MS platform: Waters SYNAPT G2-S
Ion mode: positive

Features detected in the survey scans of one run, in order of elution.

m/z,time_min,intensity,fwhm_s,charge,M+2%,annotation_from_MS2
702.448,10.32,1.1e4,62,-,-,
807.318,10.32,8.5e3,55,-,-,
800.008,10.32,8.0e3,42,-,-,
815.022,10.32,7.9e3,42,-,-,
778.300,10.32,7.9e3,64,-,-,
766.990,10.32,7.8e3,72,-,-,
807.715,10.32,7.7e3,54,-,-,
760.497,10.32,7.2e3,67,-,-,
739.285,10.32,7.0e3,54,-,-,
799.901,10.32,6.8e3,21,-,-,
798.713,10.32,6.8e3,34,-,-,
730.463,10.38,8.7e3,64,-,-,
802.529,10.38,7.9e3,79,-,-,
709.438,10.38,7.4e3,50,-,-,
789.907,10.38,7.0e3,59,-,-,
790.108,10.38,6.3e3,71,-,-,
743.276,10.44,8.3e3,38,-,-,
818.528,10.44,8.3e3,84,-,-,
785.485,10.44,7.3e3,21,-,-,
811.706,10.44,7.2e3,55,-,-,
747.460,10.44,6.5e3,29,-,-,
829.026,10.44,6.5e3,26,-,-,
810.715,10.44,6.5e3,21,-,-,
803.518,10.52,9.1e3,38,-,-,
791.514,10.52,9.1e3,26,-,-,
771.505,10.52,7.7e3,66,-,-,
819.527,10.52,7.6e3,17,-,-,
781.299,10.52,6.9e3,29,-,-,
772.497,10.58,1.1e4,26,-,-,
734.476,10.58,1.0e4,38,-,-,
798.517,10.58,8.2e3,53,-,-,
726.456,10.58,8.0e3,141,-,-,
696.451,10.58,6.7e3,17,-,-,
734.273,10.58,6.4e3,62,-,-,
758.567,10.66,1.9e4,24,1,-,
779.499,10.66,1.1e4,67,-,-,
733.476,10.66,9.4e3,34,-,-,
769.500,10.66,9.1e3,84,-,-,
796.525,10.66,7.0e3,50,-,-,
776.502,10.66,6.5e3,79,-,-,
785.508,10.72,8.1e3,91,-,-,
712.457,10.72,7.9e3,62,-,-,
766.498,10.72,7.3e3,62,-,-,
812.521,10.72,7.3e3,22,-,-,
780.549,10.72,7.0e3,29,-,-,
724.457,10.81,9.3e3,59,-,-,
726.471,10.81,7.6e3,88,-,-,
748.471,10.81,7.5e3,45,-,-,
785.495,10.81,7.4e3,63,-,-,
736.480,10.81,7.0e3,83,-,-,
758.495,10.81,6.7e3,50,-,-,
729.463,10.87,1.0e4,21,-,-,
690.442,10.87,7.7e3,29,-,-,
728.469,10.87,7.7e3,63,-,-,
820.541,10.87,7.6e3,29,-,-,
767.500,10.87,6.6e3,105,-,-,
720.464,10.93,7.3e3,45,-,-,
833.545,11.01,7.3e3,33,-,-,
795.522,11.01,6.8e3,79,-,-,
732.472,11.15,1.1e4,55,-,-,
761.488,11.15,7.4e3,75,-,-,
714.459,11.15,7.1e3,29,-,-,
694.441,11.15,7.0e3,42,-,-,
724.469,11.21,7.3e3,84,-,-,
725.459,11.21,6.6e3,62,-,-,
693.446,11.21,6.3e3,67,-,-,
741.476,11.29,9.2e3,38,-,-,
751.474,11.29,8.3e3,50,-,-,
819.527,11.29,7.6e3,41,-,-,
811.523,11.29,7.3e3,29,-,-,
772.299,11.29,7.2e3,33,1,-,
721.275,11.29,6.3e3,50,-,-,
685.441,11.35,7.2e3,58,-,-,
772.503,11.35,6.5e3,92,-,-,
812.525,11.41,6.5e3,38,-,-,
775.489,11.41,6.3e3,67,-,-,
767.487,11.55,8.4e3,67,-,-,
716.453,11.55,7.2e3,74,-,-,
728.460,11.55,6.7e3,72,-,-,
699.443,11.55,6.4e3,46,-,-,
770.494,11.63,6.4e3,87,-,-,
758.481,11.69,6.7e3,53,-,-,
754.491,11.69,6.6e3,21,-,-,
746.476,11.69,6.5e3,38,-,-,
708.450,11.90,7.0e3,83,-,-,
707.457,11.90,6.3e3,33,2,-,
723.458,11.98,6.3e3,87,-,-,
124.087,13.23,8.5e3,59,-,-,
103.956,13.29,1.7e4,21,-,-,
144.982,13.29,8.9e3,21,-,-,
105.954,13.29,8.1e3,21,-,-,
743.465,13.29,7.0e3,33,-,-,
696.431,13.35,1.5e4,16,-,-,
828.547,13.43,6.4e4,17,-,-,
806.567,13.43,5.4e4,17,1,-,C46H81NO8P+
760.482,13.43,2.4e4,17,1,-,
728.466,13.43,1.9e4,30,-,-,
790.495,13.43,1.7e4,13,-,-,
813.516,13.43,1.7e4,16,-,-,
765.377,13.43,1.4e4,25,-,-,
756.471,13.43,1.4e4,30,-,-,
772.483,13.43,1.2e4,16,-,-,
740.351,13.43,1.1e4,25,-,-,
742.471,13.43,1.1e4,17,-,-,
750.489,13.43,1.0e4,26,-,-,
808.501,13.43,1.0e4,25,-,-,
801.514,13.43,1.0e4,29,-,-,
718.455,13.43,1.0e4,16,-,-,
820.525,13.43,9.5e3,33,-,-,
778.505,13.43,9.2e3,30,-,-,
756.488,13.43,9.1e3,30,-,-,
711.250,13.43,9.1e3,26,-,-,
811.505,13.43,8.3e3,21,-,-,
703.940,13.43,8.3e3,16,-,-,
113.964,13.64,5.2e4,41,-,-,
141.959,13.64,1.0e4,33,-,-,
241.884,13.72,9.7e3,15,-,-,
213.889,13.72,6.8e3,15,1,-,
131.930,13.78,7.4e3,17,-,-,
137.988,13.97,2.2e4,43,1,-,
